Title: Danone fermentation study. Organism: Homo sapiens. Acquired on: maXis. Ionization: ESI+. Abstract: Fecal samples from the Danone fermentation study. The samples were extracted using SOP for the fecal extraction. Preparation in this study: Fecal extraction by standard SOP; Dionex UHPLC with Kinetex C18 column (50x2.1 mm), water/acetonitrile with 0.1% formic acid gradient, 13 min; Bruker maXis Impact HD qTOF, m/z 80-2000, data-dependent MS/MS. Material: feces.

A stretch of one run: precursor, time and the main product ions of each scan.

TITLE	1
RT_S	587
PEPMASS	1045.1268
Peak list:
365.1315:38
392.6877:78
777.0458:39
959.6554:99
960.1380:78
960.6676:1000
961.1674:851
961.5577:41
961.6700:539
962.1727:272
962.6691:111
963.1796:63
1040.6807:61
1041.1854:46
END

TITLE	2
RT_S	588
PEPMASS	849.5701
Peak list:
467.3225:49
679.5261:237
680.5355:103
805.5322:58
808.0081:110
826.5739:47
845.5934:74
846.5743:58
847.0845:127
847.2425:102
847.5912:196
847.6328:103
847.8957:52
849.5779:1000
END

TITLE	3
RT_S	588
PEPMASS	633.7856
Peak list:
87.0426:409
99.0812:359
108.0864:607
117.0907:653
175.1338:412
195.1481:316
215.1449:505
233.1754:356
319.1874:1000
389.2460:433
447.2913:393
621.4313:347
631.4058:381
631.4910:827
END

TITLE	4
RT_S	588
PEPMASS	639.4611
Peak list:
99.0809:581
117.0911:986
175.1330:686
186.1232:959
233.1775:780
244.1673:720
247.8340:922
380.2462:1000
389.2535:939
409.2697:588
438.2921:727
438.8003:666
447.2960:811
505.3351:672
END

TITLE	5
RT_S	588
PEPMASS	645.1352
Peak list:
87.0434:502
117.0919:847
175.1325:546
186.1238:1000
247.8302:786
267.1793:622
305.8735:515
325.2201:491
389.2503:574
438.2808:725
447.2929:760
467.3090:518
505.3397:760
621.4179:897
END

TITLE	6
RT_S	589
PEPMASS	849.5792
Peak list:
157.1215:69
175.1315:54
675.9728:73
679.4536:52
679.5283:259
680.5367:147
681.5276:72
807.9978:102
826.5792:69
827.5724:60
845.5944:87
847.0916:242
847.6058:329
849.5762:1000
END

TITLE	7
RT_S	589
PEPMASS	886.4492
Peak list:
87.0444:214
119.0872:87
186.1831:73
583.4005:93
718.5383:1000
719.5458:383
719.6351:89
720.4938:84
720.5474:147
882.5940:91
882.6441:74
883.6115:143
883.6448:158
883.7305:84
END

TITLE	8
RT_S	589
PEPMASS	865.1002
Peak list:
99.0751:81
157.1213:120
215.1642:87
860.5971:99
860.9222:388
861.2570:294
861.5848:178
861.6584:114
861.9236:123
862.1252:280
862.6325:176
863.1232:174
863.5621:347
865.0988:1000
END

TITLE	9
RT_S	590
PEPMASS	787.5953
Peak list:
187.0381:692
747.4611:123
783.5425:880
783.6133:156
783.8668:925
784.1047:119
784.2075:707
784.5434:727
784.6014:142
784.8766:130
785.5405:903
785.6088:381
786.0322:1000
787.6014:846
END

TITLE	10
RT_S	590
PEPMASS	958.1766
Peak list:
87.0432:376
117.0918:149
175.1344:151
447.2956:149
505.3404:145
563.3809:196
621.4160:234
679.4572:192
737.5015:161
853.5775:203
936.6331:199
937.1382:231
937.6528:158
958.1851:1000
END

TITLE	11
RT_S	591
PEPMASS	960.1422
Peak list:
87.0441:95
175.1338:41
447.2945:48
505.3363:41
621.4199:57
679.4603:58
737.5022:58
795.5506:75
936.6400:57
937.1566:58
957.1627:287
957.6654:298
958.1808:482
960.1437:1000
END

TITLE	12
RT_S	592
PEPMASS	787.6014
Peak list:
187.0365:954
205.0449:95
623.5599:152
783.5446:537
783.6620:74
783.8848:622
784.2095:572
784.5511:605
784.6739:74
784.8608:149
785.5410:646
785.6094:237
786.0222:501
787.6011:1000
END

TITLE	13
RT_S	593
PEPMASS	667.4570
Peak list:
117.0910:76
175.1279:56
247.8312:68
264.2660:79
282.2828:94
325.2035:68
365.1357:87
563.3720:73
621.4113:67
622.4218:53
653.6318:90
665.4846:67
665.5708:275
667.4551:1000
END

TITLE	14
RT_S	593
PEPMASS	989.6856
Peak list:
99.0797:33
117.0909:52
186.1299:31
233.1732:32
795.5479:48
796.5456:31
851.5707:37
959.6070:33
960.1615:33
986.1731:33
986.6994:56
987.2177:150
987.6989:108
989.6865:1000
END

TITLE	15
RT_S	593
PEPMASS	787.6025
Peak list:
87.0445:117
187.0352:981
623.5443:144
763.0267:89
783.5336:614
783.8752:903
784.0938:90
784.2126:1000
784.5438:667
784.8678:189
785.5328:736
785.6029:369
786.0176:381
787.6112:540
END

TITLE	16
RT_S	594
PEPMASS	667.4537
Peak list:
117.0918:53
215.1465:90
244.1682:69
273.1870:76
365.1379:40
467.8140:43
496.3342:38
621.4236:47
652.6214:39
665.1313:35
665.4680:36
665.5731:214
665.8063:93
667.4537:1000
END

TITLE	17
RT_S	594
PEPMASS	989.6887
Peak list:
90.9757:26
117.0907:37
429.2868:31
447.2976:33
619.3884:29
622.4208:27
739.4783:27
985.7378:51
986.1929:69
986.6945:58
987.2125:119
987.7072:84
988.1506:28
989.6841:1000
END

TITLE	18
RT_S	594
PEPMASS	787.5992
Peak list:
187.0380:718
188.0397:80
783.4718:77
783.5340:475
783.6342:85
783.8759:658
784.0226:72
784.2076:742
784.5521:255
784.8726:198
785.5292:417
785.6094:252
786.0341:369
787.5999:1000
END

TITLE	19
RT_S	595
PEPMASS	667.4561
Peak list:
81.0306:44
117.0909:98
175.1333:76
186.1261:49
233.1750:35
244.1647:40
247.8338:50
331.2336:34
563.3765:42
665.1346:40
665.4658:40
665.5707:144
665.8042:67
667.4572:1000
END

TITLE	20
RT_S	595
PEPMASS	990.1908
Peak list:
81.0295:36
117.0900:62
175.1330:27
313.2047:26
505.3240:28
679.4657:36
795.5327:31
986.1852:41
986.6965:32
987.1997:137
987.7156:136
988.2261:100
988.6747:324
990.1855:1000
END

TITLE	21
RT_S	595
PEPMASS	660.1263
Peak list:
117.0906:794
157.1068:400
175.1353:340
227.8158:257
233.1785:325
445.2835:251
505.3424:415
656.7680:331
657.4485:1000
657.4977:543
657.5472:275
657.7660:925
658.1082:475
658.4435:313
END

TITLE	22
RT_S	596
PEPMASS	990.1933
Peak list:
117.0926:37
389.2482:19
563.3798:18
622.4241:21
679.4642:42
680.4675:19
986.1998:39
986.6945:41
987.2145:125
987.7180:138
988.2156:127
988.4750:23
988.6741:214
990.1899:1000
END

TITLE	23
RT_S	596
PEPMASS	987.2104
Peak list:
81.0344:98
87.0456:161
117.0901:85
175.1322:82
563.3909:90
621.4216:144
679.4658:98
737.5072:122
853.5826:86
911.6262:91
983.7213:88
984.7423:120
985.2364:90
987.2118:1000
END

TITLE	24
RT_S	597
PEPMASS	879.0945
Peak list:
81.0312:59
157.1234:47
597.4069:51
619.4031:53
855.5677:64
855.5925:79
856.5893:67
857.5707:69
875.6523:89
876.1230:306
876.6148:253
876.7133:90
877.1183:112
879.0965:1000
END

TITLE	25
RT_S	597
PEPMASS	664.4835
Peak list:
99.0799:726
117.0897:637
186.1248:743
267.1769:901
273.1873:574
305.8729:505
313.2023:505
380.2492:818
389.2572:627
437.2871:594
438.7891:518
447.2922:1000
505.3348:693
621.4156:835
END

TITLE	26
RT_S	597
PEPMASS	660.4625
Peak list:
117.0927:1000
175.1325:351
233.1746:450
244.1679:303
273.1855:462
286.8588:329
409.2695:327
438.2932:346
447.2916:303
505.3378:341
621.4202:298
657.4378:533
657.7778:840
658.1229:320
END

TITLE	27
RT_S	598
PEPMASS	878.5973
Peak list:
87.0423:55
157.1236:129
399.2346:62
597.4200:64
856.0988:158
874.6262:108
875.0956:94
875.5789:57
875.6325:77
875.6987:72
876.1323:133
876.6191:214
876.7082:146
878.5984:1000
END

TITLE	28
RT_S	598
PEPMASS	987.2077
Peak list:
87.0453:198
117.0909:231
175.1339:193
233.1816:146
389.2548:137
563.3824:194
621.4278:128
679.4642:305
737.5079:193
795.5448:228
853.5871:192
965.6519:138
984.7220:219
987.2079:1000
END

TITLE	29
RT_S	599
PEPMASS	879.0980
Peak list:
157.1236:42
264.1756:38
422.2842:41
595.3989:64
855.5994:97
856.0963:127
857.5595:52
875.5967:49
875.6627:79
876.1190:184
876.6121:203
876.6906:184
877.1319:108
879.1017:1000
END

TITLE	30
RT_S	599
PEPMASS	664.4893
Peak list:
87.0437:727
101.0956:485
117.0906:917
175.1352:1000
215.1448:611
267.1760:480
325.2150:550
389.2532:922
409.2684:678
438.2905:619
447.2985:820
467.3116:584
621.4195:898
622.4219:595
END

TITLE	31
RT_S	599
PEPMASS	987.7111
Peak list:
87.0437:203
117.0921:183
175.1328:124
505.3320:119
563.3765:165
621.4167:152
679.4590:243
737.4993:168
795.5418:254
853.5875:171
854.5933:106
985.2327:136
986.1873:477
987.7126:1000
END

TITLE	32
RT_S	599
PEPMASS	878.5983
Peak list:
87.0425:47
99.0832:62
565.4291:58
855.6041:98
856.0965:65
874.6036:98
875.5884:56
875.6175:63
875.6790:67
876.1138:67
876.5444:65
876.6165:199
876.7044:93
878.6013:1000
END

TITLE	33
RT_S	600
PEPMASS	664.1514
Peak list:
87.0454:501
99.0805:507
117.0918:722
175.1317:726
186.1252:513
247.8329:1000
267.1759:562
389.2561:634
438.2889:566
447.2957:749
496.3308:503
505.3386:544
525.3503:491
621.4154:677
END

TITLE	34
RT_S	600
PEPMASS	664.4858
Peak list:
81.0311:568
87.0449:953
99.0799:1000
101.0974:545
117.0919:948
175.1338:560
186.1239:578
247.8288:721
267.1808:747
273.1872:568
305.8730:594
467.3114:624
563.3745:708
621.4222:852
END

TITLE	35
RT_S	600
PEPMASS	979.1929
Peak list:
87.0451:569
99.0791:441
115.0759:480
117.0927:801
175.1320:1000
233.1748:503
244.1664:585
273.1855:696
302.2018:493
360.2528:471
505.3337:474
621.4139:490
679.4594:582
975.6704:539
END

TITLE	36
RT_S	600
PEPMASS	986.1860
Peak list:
87.0446:577
117.0893:254
447.2889:257
505.3313:313
563.3744:208
621.4150:416
679.4618:315
737.5005:476
795.5413:312
853.5950:288
912.6295:199
965.6646:530
966.1573:334
986.1890:1000
END

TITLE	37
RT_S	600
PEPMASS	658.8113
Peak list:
81.0293:482
99.0821:542
117.0921:646
186.1264:567
267.1770:970
302.2060:621
389.2509:900
409.2636:651
438.2853:973
447.2930:1000
467.3074:467
496.3329:545
505.3352:612
525.3566:497
END

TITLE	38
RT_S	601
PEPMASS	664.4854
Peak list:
81.0307:845
87.0441:826
117.0914:800
215.1465:476
233.1742:482
247.8335:602
389.2531:642
409.2684:769
438.2895:740
447.2940:918
467.3098:585
505.3329:615
563.3765:1000
621.4150:786
END

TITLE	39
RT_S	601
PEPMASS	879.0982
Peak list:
81.0317:91
87.0516:54
99.0826:98
101.0727:56
157.1237:106
855.5892:106
856.0859:71
875.6419:56
875.6934:66
876.1271:180
876.6244:205
876.6907:200
877.1263:106
879.0968:1000
END

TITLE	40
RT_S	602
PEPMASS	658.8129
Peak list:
81.0302:361
117.0914:553
186.1237:430
233.1703:413
247.8328:543
267.1805:1000
389.2515:553
409.2657:450
438.3050:403
447.2922:408
467.3069:452
496.3317:572
505.3274:418
554.3823:386
END

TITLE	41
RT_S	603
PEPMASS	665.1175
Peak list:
81.0312:565
87.0443:644
117.0905:698
186.1245:678
215.1448:593
233.1753:718
247.8313:1000
267.1787:680
273.1866:563
305.8707:666
325.2200:640
389.2491:816
409.2704:667
621.4156:627
END

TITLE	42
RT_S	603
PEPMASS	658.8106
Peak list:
81.0309:498
87.0435:587
99.0801:756
117.0921:1000
175.1351:630
186.1256:884
215.1517:687
247.8300:515
267.1774:752
302.2053:601
317.1782:568
389.2514:782
447.2932:766
467.3083:818
END

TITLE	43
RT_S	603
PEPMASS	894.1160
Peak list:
81.0298:129
99.0826:137
555.4408:123
710.6652:99
841.5624:101
841.9182:289
842.2521:111
890.6653:115
891.1556:331
891.3185:103
891.5832:129
891.6698:261
892.1525:204
894.1247:1000
END

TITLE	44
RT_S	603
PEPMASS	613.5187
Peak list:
87.0427:174
123.0569:111
231.0513:104
245.1662:118
303.1904:125
311.8463:104
328.2451:104
333.2086:122
437.2490:142
610.5161:125
611.3996:601
611.4644:424
611.8966:451
613.5158:1000
END

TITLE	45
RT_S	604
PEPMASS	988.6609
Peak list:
87.0446:82
117.0901:58
563.3737:69
621.4228:64
679.4590:77
737.4995:61
795.5397:94
853.5798:60
911.6275:56
965.6616:73
966.1656:54
986.1898:299
986.6876:355
988.6614:1000
END

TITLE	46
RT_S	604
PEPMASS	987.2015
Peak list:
87.0431:307
447.2891:127
563.3776:127
621.4232:139
679.4569:207
737.5096:176
795.5399:262
853.5914:166
911.6232:131
965.6723:203
966.1597:236
966.6581:159
969.6695:130
987.2080:1000
END

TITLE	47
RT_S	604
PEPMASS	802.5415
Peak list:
87.0442:170
99.0785:94
175.1330:97
387.2410:107
772.0186:103
798.5966:94
798.8842:109
799.2197:137
799.5570:251
800.2311:107
800.5555:423
800.8904:472
801.0349:99
802.5364:1000
END

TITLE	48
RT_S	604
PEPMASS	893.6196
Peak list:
81.0315:131
87.0451:184
244.1736:66
365.1384:94
555.4344:96
723.6231:68
841.5333:66
841.9184:199
842.2397:122
890.6522:79
891.1422:172
891.3130:70
891.6564:201
893.6204:1000
END

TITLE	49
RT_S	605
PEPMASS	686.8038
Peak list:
117.0931:179
403.2323:179
487.3190:130
619.3955:156
643.4573:135
667.4537:597
667.6252:182
667.7894:438
668.1262:184
683.4324:130
683.5328:133
683.9627:251
684.5272:228
686.8023:1000
END

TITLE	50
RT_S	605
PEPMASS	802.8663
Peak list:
87.0440:187
99.0794:92
780.3488:78
798.8862:92
799.2479:78
799.5688:153
799.6225:126
799.9084:124
800.4423:82
800.5562:347
800.8854:511
800.9681:95
801.2244:450
802.8726:1000
END

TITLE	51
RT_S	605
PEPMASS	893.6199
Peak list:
175.1351:92
177.1218:74
257.1660:77
273.1898:75
583.4254:78
841.5716:80
842.2671:96
872.6128:90
875.0088:78
890.7059:75
891.1501:168
891.6558:439
891.7142:83
893.6199:1000
END

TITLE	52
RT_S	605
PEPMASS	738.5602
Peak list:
101.0753:139
255.2304:107
338.1071:111
363.2667:91
425.2207:117
668.1157:87
689.4462:302
735.4594:1000
735.6075:120
736.4520:513
736.5625:96
736.8679:141
737.0030:128
738.5664:635
END

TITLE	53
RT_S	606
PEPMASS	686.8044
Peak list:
157.1215:135
175.1319:137
186.1219:117
267.1711:107
409.2730:124
667.4559:237
667.7894:264
668.1346:135
683.4617:160
683.5637:135
684.1386:95
684.4589:113
684.8124:164
686.8010:1000
END

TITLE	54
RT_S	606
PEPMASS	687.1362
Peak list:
81.0295:67
87.0446:85
115.0766:67
215.1483:60
233.1770:81
267.1742:87
667.4563:111
667.7902:81
683.4257:55
684.5324:70
684.9662:78
685.2595:55
685.4402:363
687.1340:1000
END

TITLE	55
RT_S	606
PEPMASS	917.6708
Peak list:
229.1535:39
299.9290:43
307.2651:75
677.9882:73
789.9874:98
861.2616:51
913.7164:46
914.5962:37
914.6409:37
914.7139:52
915.6124:52
915.6855:37
916.1340:57
917.6695:1000
END

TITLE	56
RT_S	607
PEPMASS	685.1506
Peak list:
115.0762:1000
175.1318:555
215.1442:496
371.2404:555
403.2387:530
429.2835:470
445.2692:667
505.3465:453
667.4671:829
681.4559:487
681.5435:496
682.5705:513
683.4547:829
683.5428:487
END

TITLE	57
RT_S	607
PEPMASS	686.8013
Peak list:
81.0303:55
99.0791:50
175.1341:59
233.1725:47
247.8343:53
363.2482:50
505.3376:64
667.4591:128
667.7853:82
681.4501:44
683.5105:48
684.4657:59
685.1529:75
686.8008:1000
END

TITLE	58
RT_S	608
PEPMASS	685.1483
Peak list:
233.1718:637
305.8680:474
306.1981:408
325.2375:370
366.1342:437
367.1477:526
380.7467:482
496.3273:467
640.5812:370
679.4518:474
681.4838:497
682.4453:511
683.4355:467
685.1469:1000
END

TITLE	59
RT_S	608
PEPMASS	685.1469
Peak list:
117.0931:537
157.1089:308
175.1341:401
226.9506:291
244.1667:595
337.1039:282
344.8970:330
437.2919:313
505.3360:458
563.3796:630
667.7916:352
681.5397:291
683.4626:410
685.1554:1000
END

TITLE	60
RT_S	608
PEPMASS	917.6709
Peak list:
307.2608:52
327.2637:48
565.3850:48
565.9404:58
641.4323:64
677.9816:137
789.9858:201
896.9371:48
913.5511:63
913.6752:80
914.7113:104
915.6714:87
916.1136:73
917.6674:1000
END
